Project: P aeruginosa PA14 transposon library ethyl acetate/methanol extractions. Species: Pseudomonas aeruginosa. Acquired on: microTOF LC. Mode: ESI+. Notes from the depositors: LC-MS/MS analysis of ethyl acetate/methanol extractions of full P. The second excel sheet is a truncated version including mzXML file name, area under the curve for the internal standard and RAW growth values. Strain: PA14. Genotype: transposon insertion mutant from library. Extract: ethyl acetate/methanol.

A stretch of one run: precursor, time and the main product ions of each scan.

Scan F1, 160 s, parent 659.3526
    Peak m/z    Abundance
    141.1039           37
    169.0994           15
    199.1126           10
    227.1041           31
    229.1208           17
    245.1238           13
    247.1286           11
    298.1539           10
    316.1641           24
    344.1797          100
    345.1826           26
    413.2176           13
    491.2510           18
    659.3517           14

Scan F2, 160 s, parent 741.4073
    Peak m/z    Abundance
    155.0843           37
    183.1529           23
    211.1446           24
    230.1147          100
    231.1148           27
    240.1733           34
    244.1324           28
    245.1290           37
    337.2237           43
    365.2227           49
    440.2401           26
    484.2915           76
    485.2990           26
    512.2855           58

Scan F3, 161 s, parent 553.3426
    Peak m/z    Abundance
     70.0623            9
    167.1133            8
    183.1527           20
    200.1418           16
    201.1350            8
    211.1402           20
    212.1106            7
    213.0897            7
    228.1320            9
    229.1568           55
    230.1583           20
    326.2086          100
    327.2104           14
    345.1966            6

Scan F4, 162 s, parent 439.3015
    Peak m/z    Abundance
     70.0657           11
     86.0973           14
     98.0617            4
    116.0723           11
    126.0578            3
    183.1513           86
    184.1534            9
    211.1467          100
    212.1475           10
    229.1573           27
    230.1584            3
    255.1707            3
    324.2309            6
    326.2090           15

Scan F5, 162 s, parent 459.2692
    Peak m/z    Abundance
     70.0655           11
     98.0595            6
    126.0633            6
    168.1143            3
    169.1355           37
    170.1382            4
    195.1145            4
    196.1179            3
    197.1307           11
    198.1315            3
    263.1425          100
    264.1423           11
    360.1925           77
    361.1954           12

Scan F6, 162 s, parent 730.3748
    Peak m/z    Abundance
    129.1053            4
    147.1135           10
    167.0842            4
    217.1347           17
    226.1560           13
    243.0820            6
    244.1679          100
    245.1635           11
    340.1311           15
    341.1437            4
    391.2315            4
    487.2145            4
    488.2903           14
    730.3643           41

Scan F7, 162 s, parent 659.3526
    Peak m/z    Abundance
    141.1027           10
    169.0983           28
    183.1141            6
    199.1099           22
    217.1345            8
    227.1039           32
    229.1265           11
    245.1270            9
    247.1287            8
    316.1679           13
    326.1758            4
    344.1831          100
    345.1836           13
    491.2477            9

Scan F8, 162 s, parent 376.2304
    Peak m/z    Abundance
     70.0676           13
    116.0669           13
    120.0822           37
    139.0843            9
    147.1124           17
    148.0803            9
    150.0570            9
    181.1034            8
    183.1468           12
    184.1055           10
    209.1126            9
    229.1563          100
    263.1353           22
    302.1600            9

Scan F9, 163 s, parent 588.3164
    Peak m/z    Abundance
    116.0699           17
    183.1462           33
    185.1621           17
    199.1145           18
    211.1425           14
    217.1389           39
    227.1017           72
    229.1522           44
    245.1302           26
    247.1326           17
    263.1454           12
    326.1791           20
    344.1812          100
    345.1848           15

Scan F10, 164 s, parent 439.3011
    Peak m/z    Abundance
     70.0649           12
     86.0965           15
     98.0615            5
    116.0720           12
    126.0551            5
    183.1505           96
    184.1507           12
    211.1450          100
    212.1479           10
    229.1548           39
    230.1697            3
    324.2241            7
    326.2093           25
    327.2141            5

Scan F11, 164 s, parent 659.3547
    Peak m/z    Abundance
    120.0819            7
    141.1039           11
    169.0978           29
    199.1095           17
    217.1347            5
    227.1046           41
    229.1197           12
    245.1261            8
    247.1277            9
    298.1556            6
    316.1646            9
    344.1833          100
    345.1858           15
    491.2485            9

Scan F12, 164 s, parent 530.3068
    Peak m/z    Abundance
     70.0658            8
    120.0824            7
    127.0882           18
    155.0824           38
    183.1509            8
    217.1368           27
    229.1562          100
    230.1617            8
    245.1303            8
    270.1505            6
    286.1801           19
    302.1504            8
    371.1884            6
    383.2307           22

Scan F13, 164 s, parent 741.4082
    Peak m/z    Abundance
    155.0845           28
    183.1502           27
    217.1324           14
    230.1153          100
    240.1754           10
    245.1328           24
    252.1331           10
    337.2228           35
    365.2201           22
    366.2242            8
    484.2888           42
    512.2851           64
    513.2870           13
    594.3212           11

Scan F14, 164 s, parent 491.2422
    Peak m/z    Abundance
     70.0602           16
    104.0549           15
    116.0750           16
    120.0818           63
    181.0966           28
    201.1066           43
    217.1356           79
    229.1045           29
    245.1315          100
    263.1406           62
    328.1698           16
    358.1582           15
    360.1906           32
    376.1663           91

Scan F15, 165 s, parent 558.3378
    Peak m/z    Abundance
     70.0666            5
    126.0542            4
    166.0871            4
    171.1539            5
    183.1489            4
    195.1196            3
    197.1365            3
    199.1434            5
    229.1546            3
    230.1579            3
    263.1398           61
    264.1437            9
    360.1937          100
    361.1938           21

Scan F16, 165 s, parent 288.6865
    Peak m/z    Abundance
     70.0675           11
     95.0610           19
    110.0716          100
    112.0805           11
    139.0841           11
    178.1332           62
    179.1357           13
    183.1402           12
    206.1234           12
    223.1582           40
    244.1837           15
    245.1608           13
    251.1488           33
    254.1439           13

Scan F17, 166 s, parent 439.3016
    Peak m/z    Abundance
     70.0643            9
     86.0978           18
    116.0718            8
    117.0743            5
    140.1437            5
    183.1497          100
    184.1523           10
    211.1452           92
    212.1477            8
    227.1026            4
    229.1550           47
    324.2315            8
    326.2068           30
    327.2063            4

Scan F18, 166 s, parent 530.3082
    Peak m/z    Abundance
    120.0851            4
    127.0882           12
    155.0827           37
    156.0881            4
    183.1497            4
    217.1348           12
    229.1567          100
    230.1544            8
    245.1307           12
    246.1311            4
    284.1412            6
    286.1738           18
    287.1791            4
    383.2276           19

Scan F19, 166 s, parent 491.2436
    Peak m/z    Abundance
    104.0530           38
    116.0748           33
    120.0805           36
    181.0952           17
    201.1085           37
    203.1016           17
    217.1335          100
    218.1382           22
    229.1212           48
    245.1293           99
    246.1187           23
    263.1395           45
    358.1664           31
    376.1712           59

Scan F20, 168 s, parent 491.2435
    Peak m/z    Abundance
    104.0557           28
    116.0716           21
    120.0816           38
    173.1058           26
    181.0934           25
    201.1074           52
    217.1337          100
    229.1070           52
    245.1276           40
    263.1305           69
    358.1512           28
    360.1945           19
    376.1699          100
    491.2372           31

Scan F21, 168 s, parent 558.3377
    Peak m/z    Abundance
    166.0869            5
    171.1504           16
    172.1543            5
    173.1342            5
    195.1170           11
    201.1208            5
    213.1181            5
    229.1617           12
    263.1412           78
    264.1451           16
    326.2058            6
    360.1934          100
    361.1956           27
    455.1249            6

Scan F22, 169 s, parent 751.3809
    Peak m/z    Abundance
    169.1392           17
    197.1268           49
    209.0937           21
    233.1296           62
    261.1236           38
    263.1411          100
    264.1479           38
    315.1710           18
    326.1765           66
    360.1989           34
    392.1852           42
    461.2328           16
    489.2342           95
    490.2301           16

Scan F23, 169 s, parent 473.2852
    Peak m/z    Abundance
    120.0796           13
    183.1549           14
    211.1592            7
    217.1316           25
    226.1238            9
    229.1545          100
    230.1577            7
    245.1228           17
    249.0984            7
    253.0575            6
    366.1460            7
    376.2265            8
    377.2300            8
    394.6849            8

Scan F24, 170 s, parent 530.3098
    Peak m/z    Abundance
     70.0656            5
    120.0825            8
    127.0888           21
    155.0834           28
    183.1501            4
    217.1358           11
    229.1572          100
    230.1601            9
    245.1285            7
    274.1557            4
    284.1415            7
    286.1785           17
    302.1561            4
    383.2319           13

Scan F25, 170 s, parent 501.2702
    Peak m/z    Abundance
     71.0688           15
    120.0811           19
    155.0832           35
    183.1508           33
    184.0775           25
    213.0891           71
    229.1109           19
    230.1140          100
    231.1178           31
    245.1274           18
    252.1401           26
    261.1264           25
    301.1952           15
    337.2221           54

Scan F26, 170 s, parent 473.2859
    Peak m/z    Abundance
     70.0645           12
    116.0697            7
    159.0817            7
    187.1098            7
    189.1468            7
    209.1175            8
    217.1321           49
    229.1573          100
    230.1630           10
    245.0510            7
    245.1284           15
    261.1315            7
    318.1317            8
    358.1168            7

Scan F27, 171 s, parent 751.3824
    Peak m/z    Abundance
    136.0786           42
    166.0861           25
    169.1332           20
    197.1324           30
    212.1053           17
    233.1336           40
    244.1705           27
    261.1218           58
    263.1431           83
    326.1790           18
    361.1792           18
    488.2333           20
    489.2325          100
    490.2360           22

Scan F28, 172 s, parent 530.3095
    Peak m/z    Abundance
     70.0658            4
    120.0826            3
    127.0886           24
    155.0837           25
    183.1505            3
    217.1361            5
    229.1576          100
    230.1595           12
    274.1579            4
    284.1404            7
    302.1512            5
    376.2234            2

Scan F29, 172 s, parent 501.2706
    Peak m/z    Abundance
     70.0665           19
    136.0768           18
    155.0834           32
    183.1521           25
    184.0769           14
    213.0877           28
    217.1332           15
    230.1154          100
    231.1193           14
    233.1325           25
    261.1245           24
    301.1969           14
    337.2244           50
    365.2155           15

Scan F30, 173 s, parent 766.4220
    Peak m/z    Abundance
    120.0828            5
    127.0877            5
    155.0857           16
    183.1511            6
    229.1571          100
    230.1422            5
    245.1283            5
    302.1541           10
    337.2292            8
    365.2145            8
    376.2273            8
    530.2987           17
    531.2955            5
    594.3246           14

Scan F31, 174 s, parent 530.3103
    Peak m/z    Abundance
     70.0661            3
    120.0831            3
    127.0895           26
    155.0836           31
    156.0867            3
    183.1509            3
    217.1343            3
    229.1584          100
    230.1603           12
    245.1312            3
    274.1577            4
    284.1418            9
    302.1529            5
    376.2247            3

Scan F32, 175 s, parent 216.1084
    Peak m/z    Abundance
    154.0669           12
    155.0721           16
    159.0694           27
    162.0624           12
    170.0641           35
    171.0699           16
    173.0708           10
    174.0786           12
    182.0985           22
    183.0711           51
    184.0776           34
    186.0542           18
    198.0921          100
    199.0947           63

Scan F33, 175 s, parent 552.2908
    Peak m/z    Abundance
     86.0961           18
    155.0917           16
    183.1498           28
    211.1439           36
    229.1581          100
    245.1217           12
    262.1325           12
    274.1769           12
    284.1339           17
    309.1476           12
    324.2278           20
    342.1454           21
    439.1964           82
    440.2013           20

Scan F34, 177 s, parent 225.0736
    Peak m/z    Abundance
     95.0175            3
    128.0443            5
    152.0529           13
    154.0335            3
    170.0602           11
    171.0607            5
    178.0329            7
    179.0603          100
    180.0628           25
    181.0749           10
    191.0009            3
    197.0726            9
    207.0571           42
    208.0625           13

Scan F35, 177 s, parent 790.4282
    Peak m/z    Abundance
    136.0712           13
    146.8494           16
    217.1355           16
    229.1578           64
    230.1621           14
    233.1311           24
    261.1240           33
    286.1738           35
    365.2048           13
    383.2309          100
    384.2311           30
    458.1765           13
    530.2956           20
    693.2653           10

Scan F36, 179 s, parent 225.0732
    Peak m/z    Abundance
    120.0516            5
    131.0693            2
    152.0477            9
    159.0172            3
    170.0565            2
    171.0549            6
    179.0613          100
    180.0621           21
    181.0786            7
    182.0781            3
    196.0864            3
    197.0679            7
    207.0555           28
    208.0662            6

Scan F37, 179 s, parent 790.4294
    Peak m/z    Abundance
    120.0858           17
    136.0726           11
    155.0844           13
    229.1569           69
    233.1313           10
    261.1223           22
    270.1359           11
    286.1762           55
    287.1797           12
    383.2267          100
    384.2334           34
    408.1861           13
    530.2937           24
    790.4202           20

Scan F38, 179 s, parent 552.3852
    Peak m/z    Abundance
     87.0526            6
    183.1469           35
    197.1272            8
    211.1462           35
    217.1285            7
    229.1576          100
    235.1421           10
    252.1355            5
    296.2385            8
    310.1687            5
    324.2285           12
    435.3017            5
    448.1216            5
    461.0727            6

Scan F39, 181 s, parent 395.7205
    Peak m/z    Abundance
     70.0650           50
    120.0844           28
    136.0767          100
    138.0711           16
    155.0810           31
    158.0979           16
    217.1317           72
    218.1253           21
    229.1558           58
    233.1287           70
    244.1040           16
    245.1299           50
    261.1233           71
    273.1259           25

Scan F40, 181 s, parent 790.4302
    Peak m/z    Abundance
    136.0783            8
    155.0811           18
    229.1560           67
    233.1290           29
    245.1293           10
    261.1272           19
    286.1777           32
    337.2240            8
    383.2298          100
    384.2342           24
    385.2345           11
    408.1901           14
    530.2952           12
    562.2578            9

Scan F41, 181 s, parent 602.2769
    Peak m/z    Abundance
     70.0675           10
    116.0719           12
    167.0845           32
    204.1333            7
    217.1349          100
    218.1397           12
    243.0850           17
    245.1276           49
    248.1038            7
    257.0968           16
    263.1360           19
    340.1309           54
    352.1679            8
    360.1911           16

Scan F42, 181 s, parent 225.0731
    Peak m/z    Abundance
     77.0406            3
    120.0867            3
    128.0500            3
    152.0493           15
    153.0511            4
    171.0561            8
    179.0613          100
    180.0685           10
    181.0797            3
    182.0870            3
    197.0739            4
    198.0809            2
    207.0586           29
    208.0597            8

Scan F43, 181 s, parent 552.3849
    Peak m/z    Abundance
     70.0665           11
    183.1501           34
    211.1446           39
    212.1481           10
    213.0811            4
    229.1553          100
    230.1548           13
    261.1212            4
    296.2390            4
    306.2154            7
    307.2219            4
    324.2251            5
    342.2303            6
    360.1582            4

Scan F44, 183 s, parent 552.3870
    Peak m/z    Abundance
     86.0971            7
    155.1586            3
    183.1512           31
    184.1557            7
    211.1455           39
    212.1483            6
    223.1620            2
    229.0407            2
    229.1553          100
    230.1608            8
    307.2202            3
    319.1778            3
    324.2264           17
    342.2450            3

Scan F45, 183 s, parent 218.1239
    Peak m/z    Abundance
    117.0535            9
    130.0668           18
    133.1057            8
    146.0658            9
    147.0654           14
    158.0616           31
    159.0687          100
    160.0717           12
    162.0591           11
    175.0630           20
    176.0726           40
    186.0898           24
    187.0919            8
    216.1059            8

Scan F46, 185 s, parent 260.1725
    Peak m/z    Abundance
     84.0810           13
    146.0621           29
    147.0712           19
    158.0539           12
    159.0687          100
    160.0675           15
    161.0439           16
    162.0571           21
    172.0757           28
    175.0646          100
    176.0662           40
    186.0912           30
    188.0679           35
    198.0856           13

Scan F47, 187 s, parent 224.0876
    Peak m/z    Abundance
    152.0518           10
    170.0643            2
    179.0616          100
    180.0658           11
    181.0755           13
    182.0826            2
    196.0859            4
    198.0738            2
    207.0584           41
    208.0587           10
    209.0622            2

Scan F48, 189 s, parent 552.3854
    Peak m/z    Abundance
    183.1514           14
    188.0790            8
    211.1449           63
    212.1467            9
    228.1031            8
    229.1523          100
    230.1635            8
    272.9744            8
    306.2176           12
    324.2436            8
    349.6639           10
    439.3018            9
    491.2243            8
    511.2589            9

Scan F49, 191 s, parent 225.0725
    Peak m/z    Abundance
    120.0449           16
    128.0452            6
    137.0023            5
    153.0426            8
    178.0284           24
    179.0613          100
    180.0629           37
    181.0762           10
    183.0862            7
    184.0621            6
    207.0562           36
    208.0590            6
    217.1197            5
    223.1913            6

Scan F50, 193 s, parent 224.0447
    Peak m/z    Abundance
     86.9873            5
    120.0426           14
    125.0400            4
    129.0541            5
    130.0377            6
    150.0410            6
    152.0511            6
    153.0510            5
    170.0616            6
    178.0321           32
    179.0609          100
    180.0581            5
    197.0737            8
    207.0542           27

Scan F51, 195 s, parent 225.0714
    Peak m/z    Abundance
     77.0348            3
    143.9591            3
    146.0621            4
    150.0329            4
    153.0458            6
    178.0334           15
    179.0607          100
    180.0608           28
    191.0004            4
    197.0685            8
    198.0767            5
    207.0544           23
    209.0062            5
    209.1261            5

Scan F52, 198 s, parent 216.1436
    Peak m/z    Abundance
    131.0694            7
    146.0624           15
    158.0542           11
    159.0672          100
    160.0719            7
    161.0734            7
    172.0727           28
    172.9581            6
    173.0872            7
    182.1040            9
    183.0600            7
    186.0647            7
    200.0555            6

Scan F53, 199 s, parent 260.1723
    Peak m/z    Abundance
    146.0628           25
    147.0660           11
    158.0607            9
    159.0679           58
    160.0697            7
    162.0574           25
    172.0746           11
    173.0809           10
    175.0634          100
    176.0683            7
    186.0908           23
    187.0889            9
    188.0733           26
    258.1597            9

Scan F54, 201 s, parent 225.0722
    Peak m/z    Abundance
    128.0623            2
    152.0519           12
    153.0455            5
    170.0631            6
    177.0220            2
    179.0618          100
    180.0607           13
    181.0817            4
    197.0740            9
    207.0590           26
    208.0578            4
    225.0710           15

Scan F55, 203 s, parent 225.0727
    Peak m/z    Abundance
    152.0498           12
    153.0451            7
    159.0639            4
    170.0638            2
    171.0535            3
    179.0614          100
    180.0650           13
    197.0679            5
    207.0552           31
    208.0666            5

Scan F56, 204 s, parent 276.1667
    Peak m/z    Abundance
    146.0667            8
    158.0615            8
    159.0690           14
    162.0531           15
    172.0751            8
    174.0555           21
    175.0627           40
    176.0683            8
    188.0726           11
    189.0756            8
    198.0941            6
    258.1500          100
    259.1518           21
    274.1783           34

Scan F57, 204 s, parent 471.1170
    Peak m/z    Abundance
    214.1699            8
    228.1401            8
    244.1326            8
    244.2023            6
    245.1740           10
    247.0478          100
    248.0609           14
    249.1476            6
    251.1235            8
    253.0463            8
    261.1609            9
    264.1360            7
    269.1004            7
    370.6956            7

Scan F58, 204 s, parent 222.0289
    Peak m/z    Abundance
    125.0394            4
    128.0436            4
    149.0037            5
    152.0497           12
    153.0490           10
    154.9993            4
    158.0214            5
    170.0525            5
    171.0641            5
    179.0598          100
    180.0618            4
    181.0725            5
    197.0671            7
    207.0564           46

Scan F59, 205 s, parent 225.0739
    Peak m/z    Abundance
    152.0500            6
    153.0478            5
    170.0608            3
    171.0596            3
    179.0621          100
    180.0646           13
    197.0725            5
    207.0569           32
    208.0576            9

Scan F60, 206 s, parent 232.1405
    Peak m/z    Abundance
    130.0695           17
    134.0555            7
    144.0445           11
    155.0707            7
    158.0613           35
    159.0682          100
    160.0737           19
    162.0524           22
    163.0660            7
    172.0757           41
    175.0640           34
    176.0676            7
    186.0904           62
    221.2324            8

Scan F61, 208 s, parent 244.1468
    Peak m/z    Abundance
    146.0655           17
    158.0635           57
    159.0681          100
    160.0710           23
    162.0563           50
    172.0783           63
    173.0857           21
    175.0648           49
    176.0722           33
    183.0734           16
    186.0829           17
    197.0837           21
    198.0918           34
    212.1085           32

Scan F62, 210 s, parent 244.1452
    Peak m/z    Abundance
    158.0653           19
    159.0698          100
    162.0491           15
    171.0688           17
    172.0786           60
    173.0838           14
    175.0587           55
    176.0735           20
    184.0735           41
    185.0835           18
    197.0975           16
    212.1102           16
    216.1016           16
    242.1554           39

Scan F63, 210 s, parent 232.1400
    Peak m/z    Abundance
    132.0856            4
    138.1084            5
    146.0617           22
    147.0682           21
    158.0622            5
    174.0621            5
    175.0634          100
    176.0645           16
    188.0698           20
    204.0966            7
    214.1335            4

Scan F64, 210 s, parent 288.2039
    Peak m/z    Abundance
    146.0566           25
    150.0643           17
    159.0684          100
    162.0537           34
    172.0764           48
    174.0522           37
    175.0625           52
    176.0722           23
    185.0835           26
    198.0892           32
    213.0651           17
    270.1878           94
    271.1968           22
    286.1799           75

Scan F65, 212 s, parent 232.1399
    Peak m/z    Abundance
    104.0448            4
    121.0806            4
    146.0645           11
    147.0698           30
    148.0723            3
    159.0629            4
    174.9675            4
    175.0632          100
    176.0678           16
    176.9545            4
    177.0732            4
    186.0489            5
    188.0701           11
    230.1621            8

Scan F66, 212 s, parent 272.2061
    Peak m/z    Abundance
     98.9783            5
    128.0515            5
    158.0544            5
    159.0709           32
    160.0728           11
    172.0758           19
    173.0897            8
    175.0675            6
    184.0755           35
    185.0809           20
    185.1705            5
    188.0726            7
    270.1867           45
    272.2024          100

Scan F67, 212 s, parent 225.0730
    Peak m/z    Abundance
    106.0634            8
    111.0841           10
    129.0488            9
    130.0427            7
    136.1158            7
    152.0544           13
    159.0817           11
    168.0892            8
    179.0637          100
    180.0634            6
    184.0739            8
    198.0773            9
    207.0545           29
    208.0680            9

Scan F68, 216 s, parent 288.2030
    Peak m/z    Abundance
    146.0611           22
    159.0679           69
    160.0744           28
    162.0584           22
    172.0771           44
    175.0631           67
    184.0755           31
    189.0742           21
    198.0987           57
    199.0964           22
    200.1040           22
    240.1366           26
    270.1838           98
    286.1831          100

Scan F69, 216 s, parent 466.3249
    Peak m/z    Abundance
    157.1036           26
    159.1123           19
    184.0964           19
    185.1280           19
    199.1510           33
    211.1514           33
    213.1657           47
    225.1642           18
    227.1485           58
    319.2357           45
    337.2549          100
    338.2530           35
    412.2838           93
    413.2904           20

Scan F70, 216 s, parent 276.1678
    Peak m/z    Abundance
    160.0639           10
    162.0597           21
    175.0636          100
    186.0782           11
    188.0786           12
    201.0756           11
    202.0892           17
    203.1507           11
    209.9938           10
    211.0944           10
    221.0819           11
    258.1528           45
    274.1770           70
    276.1665           33

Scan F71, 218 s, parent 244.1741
    Peak m/z    Abundance
    130.0716            2
    146.0626           12
    159.0696           35
    160.0730            5
    162.0649            3
    172.0793           17
    173.0794            3
    174.0557            4
    175.0626           12
    184.0773           12
    185.0822           11
    198.1242            3
    242.1524            6
    244.1718          100

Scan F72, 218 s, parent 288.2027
    Peak m/z    Abundance
    159.0699           52
    160.0683           15
    162.0626           18
    172.0781           27
    175.0651           23
    183.0699           19
    184.0734           25
    185.0824           15
    186.0628           16
    198.0895           27
    270.1838           80
    272.1635           15
    286.1822           46
    288.1991          100

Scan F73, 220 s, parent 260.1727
    Peak m/z    Abundance
    146.0597           12
    147.0691           22
    158.0615            8
    159.0699           77
    162.0572           31
    172.0763           21
    175.0652          100
    176.0687           23
    184.0762           13
    186.0875           23
    188.0728           29
    189.0756           13
    198.0925           16
    258.1511           10

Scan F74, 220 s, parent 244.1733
    Peak m/z    Abundance
    130.0633            4
    146.0628           12
    159.0700           43
    160.0736           11
    168.0800            5
    172.0761           22
    173.0838            4
    174.0534            8
    175.0731            4
    184.0789            9
    185.0818            4
    186.0887            6
    242.1540            7
    244.1719          100

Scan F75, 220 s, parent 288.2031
    Peak m/z    Abundance
    146.0610           11
    159.0690           38
    162.0603            9
    172.0755           21
    175.0623           18
    184.0744           26
    186.0910            8
    188.0740           16
    198.0947           35
    268.1777            8
    270.1862           34
    271.1861           12
    286.1830           57
    288.1990          100

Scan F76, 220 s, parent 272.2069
    Peak m/z    Abundance
    130.0574            4
    146.0577            8
    159.0695          100
    160.0748           12
    170.0620            5
    172.0775           23
    184.0769           51
    185.0804           35
    186.0908           26
    187.1013            4
    188.0770            4
    198.0905            9
    214.0984            4
    270.1871           64

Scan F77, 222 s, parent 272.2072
    Peak m/z    Abundance
    145.0495            9
    146.0626           11
    158.0624           12
    159.0687          100
    160.0783           18
    168.0839           10
    172.0774           48
    173.0829           25
    175.0665           18
    184.0763           78
    185.0832           51
    186.0852           24
    198.0896           11
    270.1867          100

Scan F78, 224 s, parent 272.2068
    Peak m/z    Abundance
    130.0641           12
    157.1018            6
    159.0685          100
    160.0750           12
    172.0775           66
    173.0765           28
    175.0634           15
    176.0648            6
    184.0748           57
    185.0815           41
    186.0886           39
    189.0725            6
    222.0872            6
    270.1878           98

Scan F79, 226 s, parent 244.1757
    Peak m/z    Abundance
    145.0499            3
    158.0618            6
    159.0679          100
    160.0709           25
    172.0769           27
    173.0790           11
    175.0617            6
    184.0763           17
    185.0860           11
    186.0813            9
    199.0642            3
    200.1088            4
    201.0385            3
    242.1506           16

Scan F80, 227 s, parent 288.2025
    Peak m/z    Abundance
    158.0635           20
    159.0693          100
    160.0752           34
    172.0749           40
    175.0624           37
    176.0643           16
    183.0630           19
    184.0770           40
    186.0874           20
    188.0718           28
    198.0909           72
    212.1041           20
    270.1826           92
    286.1805           97

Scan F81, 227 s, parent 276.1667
    Peak m/z    Abundance
    120.0371            9
    146.0618           17
    147.0704           17
    159.0687           13
    163.0699            6
    175.0648           39
    188.0751           16
    189.0736           22
    202.0859           26
    230.1134           10
    244.1326            6
    250.3161            7
    273.2012            6
    274.1793          100

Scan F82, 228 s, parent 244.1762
    Peak m/z    Abundance
    130.0644           13
    146.0604            8
    147.0656           10
    159.0689          100
    160.0717           24
    172.0770           51
    173.0855           12
    175.0640           35
    184.0802           32
    185.0837           11
    186.0639           15
    189.0853            6
    198.0924           10
    242.1523           27

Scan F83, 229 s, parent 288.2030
    Peak m/z    Abundance
    159.0690           64
    160.0760           18
    162.0556           19
    172.0756           24
    173.0770            9
    175.0621           10
    176.0719            9
    184.0799           18
    185.0799            7
    186.0590           11
    198.0909           23
    270.1873          100
    271.1885           11
    286.1816           55

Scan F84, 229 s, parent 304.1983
    Peak m/z    Abundance
    115.0555           10
    118.0626            9
    159.0672           15
    172.0758            9
    175.0656           14
    176.0651           16
    178.0652            8
    188.0729           13
    198.0919           22
    224.1060            9
    247.1307           11
    286.1806          100
    287.1844           27
    302.1757           18

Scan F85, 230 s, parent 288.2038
    Peak m/z    Abundance
    158.0620           10
    159.0685           54
    160.0711           12
    172.0783           25
    175.0640           21
    183.0714            9
    184.0783           26
    185.0857            9
    186.0853           21
    188.0688            7
    198.0920           14
    270.1872          100
    271.1878           32
    286.1813           31

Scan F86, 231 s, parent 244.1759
    Peak m/z    Abundance
    130.0685            7
    146.0642            4
    147.0681            6
    159.0697          100
    160.0714           13
    161.0834            4
    172.0790           27
    173.0818            7
    175.0649           25
    176.0790            5
    184.0820           14
    185.0810            6
    186.0612           14
    242.1590           21

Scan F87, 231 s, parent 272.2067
    Peak m/z    Abundance
    146.0574            4
    159.0700           40
    160.0769            3
    168.0835            4
    172.0783           32
    173.0823            8
    175.0651            5
    184.0768           37
    185.0817           19
    186.0900           13
    198.0952            6
    199.1016            2
    270.1861           50
    272.2030          100

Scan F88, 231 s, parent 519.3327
    Peak m/z    Abundance
    159.0659            2
    172.0728            6
    184.0796            2
    188.9455            2
    222.7822            3
    239.1013            2
    258.1513           14
    259.0863            2
    259.1572            5
    260.1679          100
    261.1675           11
    348.0925            2
    386.1096            2

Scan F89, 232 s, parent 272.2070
    Peak m/z    Abundance
    130.0661            8
    158.0632            9
    159.0687           89
    160.0753           10
    168.0859            8
    172.0752           49
    173.0843            8
    175.0628           15
    184.0769           63
    185.0837           45
    186.0894           15
    188.0739           11
    198.0912           13
    270.1873          100

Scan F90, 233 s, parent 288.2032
    Peak m/z    Abundance
    146.0597           12
    147.0674           15
    158.0645           19
    159.0681           54
    160.0749           12
    162.0662           12
    172.0805           25
    175.0662           41
    184.0773           24
    186.0864           46
    198.0932           38
    226.1239           13
    270.1815           27
    286.1818          100

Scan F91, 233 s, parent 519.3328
    Peak m/z    Abundance
    159.0676            3
    162.0549            4
    172.0707            2
    258.1567           28
    259.1520            5
    260.1662          100
    261.1666           19
    288.1869            3
    399.9194            4
    409.1368            3
